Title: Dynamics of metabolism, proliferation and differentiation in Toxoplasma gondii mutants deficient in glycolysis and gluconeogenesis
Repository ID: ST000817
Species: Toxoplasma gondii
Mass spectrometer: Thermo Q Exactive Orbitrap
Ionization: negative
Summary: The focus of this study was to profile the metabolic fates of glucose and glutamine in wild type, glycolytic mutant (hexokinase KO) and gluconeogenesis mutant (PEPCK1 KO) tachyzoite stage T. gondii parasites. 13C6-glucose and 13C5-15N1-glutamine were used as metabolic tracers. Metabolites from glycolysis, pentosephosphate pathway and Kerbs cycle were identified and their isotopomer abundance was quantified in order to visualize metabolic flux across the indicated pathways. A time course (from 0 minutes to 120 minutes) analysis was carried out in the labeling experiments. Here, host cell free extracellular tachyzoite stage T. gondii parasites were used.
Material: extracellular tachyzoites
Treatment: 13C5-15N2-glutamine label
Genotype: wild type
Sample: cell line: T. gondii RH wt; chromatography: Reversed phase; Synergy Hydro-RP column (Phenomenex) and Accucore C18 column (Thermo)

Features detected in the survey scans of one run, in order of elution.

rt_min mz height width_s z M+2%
16.45 129.018 7.7e4 8 - -
16.45 168.988 4.7e4 4 - -
16.45 270.798 4.0e4 3 - -
16.45 255.233 3.6e4 6 - -
16.45 135.030 3.3e4 3 - -
16.45 139.006 2.0e5 10 - -
16.45 713.223 4.1e4 5 - -
16.45 227.129 3.7e4 8 - -
16.45 146.965 3.4e4 8 - -
16.45 292.164 3.3e4 8 - -
16.46 523.288 3.1e5 33 - -
16.46 280.983 4.3e4 6 - -
16.47 486.155 3.8e4 15 - -
16.47 316.948 4.3e4 6 - -
16.48 296.890 4.2e4 10 - -
16.48 355.322 1.0e5 11 - -
16.48 496.269 5.2e4 10 - -
16.48 394.976 3.6e4 2 - -
16.49 515.300 4.6e4 6 - -
16.49 789.551 4.4e4 9 - -
16.49 953.538 3.8e4 7 - -
16.49 194.988 3.2e4 6 - -
16.49 544.266 6.9e4 19 - -
16.50 492.389 4.0e4 5 - -
16.50 328.981 3.8e4 7 - -
16.50 657.261 3.9e4 5 - -
16.50 163.039 3.6e4 17 - -
16.51 602.225 3.2e4 3 - -
16.51 345.244 3.9e4 4 - -
16.52 491.386 1.1e5 12 - -
16.52 137.035 3.7e4 13 - -
16.52 266.804 3.4e4 5 - -
16.52 139.006 2.2e5 5 - -
16.52 229.181 7.4e4 9 - -
16.52 702.562 3.8e4 10 - -
16.52 141.055 3.7e4 10 - -
16.52 132.922 4.7e4 2 - -
16.52 413.339 4.4e4 9 - -
16.52 656.267 3.3e4 10 - -
16.52 211.133 3.2e4 5 - -
16.53 407.282 3.4e4 2 - -
16.53 384.332 3.3e4 3 - -
16.55 291.160 1.9e5 14 1 -
16.55 383.328 1.3e5 8 - -
16.55 643.252 3.9e4 7 - -
16.55 683.595 3.3e4 4 - -
16.55 298.247 6.0e4 10 - -
16.55 181.071 4.0e4 8 - -
16.56 269.176 5.0e4 5 - -
16.56 457.239 4.3e4 17 - -
16.56 472.347 3.2e4 22 - -
16.56 683.277 6.2e4 5 1 -
16.57 913.581 3.7e4 5 - -
16.57 433.162 3.4e4 10 - -
16.57 180.989 3.2e4 15 - -
16.57 297.244 2.9e5 13 - -
16.57 418.167 8.7e4 29 - -
16.57 267.197 7.8e4 6 - -
16.57 314.168 6.8e4 24 - -
16.57 594.212 4.4e4 11 - -
16.58 673.483 5.0e4 15 - -
16.58 446.209 4.6e4 3 - -
16.58 215.128 3.9e4 6 - -
16.58 333.220 3.9e4 5 - -
16.58 166.832 3.6e4 2 - -
16.58 118.926 3.6e4 8 - -
16.58 701.514 3.4e4 5 - -
16.58 151.025 4.0e4 6 - -
16.58 419.305 3.8e4 6 - -
16.59 635.321 6.2e4 21 - -
16.59 227.129 3.6e4 2 - -
16.59 789.551 3.4e4 3 - -
16.59 692.982 3.9e4 2 - -
16.59 144.991 3.5e4 9 - -
16.59 695.467 3.5e4 3 - -
16.60 313.165 2.8e5 33 - -
16.60 313.175 1.2e5 30 - -
16.60 323.169 6.2e4 34 - -
16.60 346.145 4.0e4 3 - -
16.60 651.569 3.5e4 2 - -
16.60 253.145 3.3e4 3 - -
16.60 780.491 8.4e4 14 - -
16.60 591.350 4.6e4 2 - -
16.60 521.186 4.5e4 4 - -
16.60 183.834 3.7e4 1 - -
16.60 393.172 3.4e4 2 - -
16.61 659.551 4.6e4 4 - -
16.61 437.302 3.8e4 5 - -
16.61 179.034 3.7e4 5 - -
16.61 166.050 3.4e4 11 - -
16.61 124.954 3.3e4 2 - -
16.61 132.922 8.1e4 2 - -
16.61 155.865 5.7e4 17 - -
16.61 354.204 3.5e4 10 - -
16.62 129.018 8.2e4 22 - -
16.62 215.009 5.6e4 2 - -
16.62 437.115 4.0e4 7 - -
16.62 153.018 3.8e4 5 - -
16.62 202.908 3.8e4 25 - -
16.63 168.989 5.1e4 12 - -
16.63 248.855 3.3e4 6 - -
16.64 132.922 7.4e4 2 - -
16.64 328.981 4.9e4 1 - -
16.64 244.985 4.1e4 3 - -
16.64 396.218 3.7e4 4 - -
16.64 135.030 3.5e4 13 - -
16.64 380.160 5.2e4 23 - -
16.64 186.085 4.0e4 3 - -
16.64 230.986 3.6e4 12 - -
16.65 782.489 6.0e4 5 - -
16.65 695.467 3.8e4 3 - -
16.66 348.098 3.6e4 7 - -
16.66 386.237 3.4e4 5 - -
16.67 303.233 1.2e5 7 - -
16.67 396.146 3.9e4 3 - -
16.67 353.201 1.8e5 15 - -
16.67 313.239 1.1e5 8 - -
16.67 153.868 6.4e4 21 - -
16.67 321.244 4.8e4 10 - -
16.67 119.975 3.9e4 16 - -
16.67 394.976 3.6e4 13 - -
16.67 305.249 3.5e4 2 - -
16.68 379.156 2.3e5 33 - -
16.68 393.172 4.0e4 3 - -
16.68 168.989 4.5e4 3 - -
16.68 249.150 3.9e4 6 - -
16.68 707.460 3.8e4 2 - -
16.68 227.201 6.8e4 12 - -
16.69 327.127 2.0e5 8 - -
16.69 372.125 1.4e5 7 - -
16.69 152.034 4.1e4 3 - -
16.69 328.135 4.4e4 9 - -
16.69 369.108 3.6e4 7 - -
16.70 243.196 2.1e5 6 - -
16.70 346.101 1.2e5 9 - -
16.70 447.144 5.4e4 12 - -
16.70 257.212 5.3e4 16 - -
16.70 319.228 4.3e4 8 - -
16.70 521.275 3.5e4 5 - -
16.70 442.266 1.4e5 74 - -
16.70 370.131 4.7e4 7 - -
16.70 704.304 4.7e4 7 - -
16.70 723.498 4.6e4 16 - -
16.71 623.321 2.1e5 45 - -
16.71 781.493 4.3e4 9 - -
16.71 255.197 3.4e4 2 - -
16.71 395.263 3.3e4 13 - -
16.71 396.146 4.1e4 3 - -
16.72 371.124 6.3e4 25 - -
16.72 244.200 3.8e4 5 - -
16.72 139.006 2.7e5 8 - -
16.72 157.011 3.7e4 15 - -
16.72 486.155 3.6e4 8 - -
16.72 658.266 3.5e4 8 - -
16.72 173.045 8.7e4 79 - -
16.73 894.945 2.4e5 32 - -
16.73 194.837 3.9e4 3 - -
16.73 133.013 3.3e4 3 - -
16.73 624.325 8.0e4 38 - -
16.73 492.313 6.7e4 7 - -
16.73 168.989 5.1e4 3 - -
16.73 674.951 4.3e4 10 - -
16.73 177.912 3.5e4 4 - -
16.74 369.127 1.7e5 30 - -
16.74 277.145 1.2e5 7 - -
16.74 416.339 3.6e4 6 - -
16.74 197.081 3.8e4 4 - -
16.74 259.772 3.4e4 3 - -
16.75 132.922 7.8e4 6 - -
16.75 567.332 5.9e4 10 - -
16.75 697.292 4.4e4 5 - -
16.75 641.322 4.2e4 9 - -
16.75 127.014 3.7e4 16 - -
16.75 193.815 3.2e4 3 - -
16.76 409.236 3.7e4 3 - -
16.76 165.055 4.7e4 4 - -
16.76 211.133 3.5e4 3 - -
16.76 593.278 3.3e4 10 - -
16.76 228.798 3.2e4 2 - -
16.76 480.310 4.1e4 4 - -
16.77 397.227 9.5e4 13 - -
16.77 215.009 4.9e4 2 - -
16.77 351.158 3.5e4 7 - -
16.78 398.140 4.8e4 7 - -
16.78 270.798 3.9e4 20 - -
16.78 152.883 3.5e4 12 - -
16.78 266.804 4.2e4 19 - -
16.78 133.013 3.8e4 3 - -
16.79 581.435 6.3e4 28 - -
16.79 353.143 6.0e4 8 - -
16.79 125.023 3.9e4 5 - -
16.79 253.217 3.8e4 6 - -
16.79 129.975 3.2e4 2 - -
16.80 421.227 1.5e5 16 - -
16.80 132.922 1.1e5 5 - -
16.80 468.282 8.9e4 34 - -
16.80 895.949 5.1e4 19 - -
16.80 168.989 5.1e4 3 - -
16.80 547.219 3.7e4 5 - -
16.80 526.332 3.3e4 8 - -
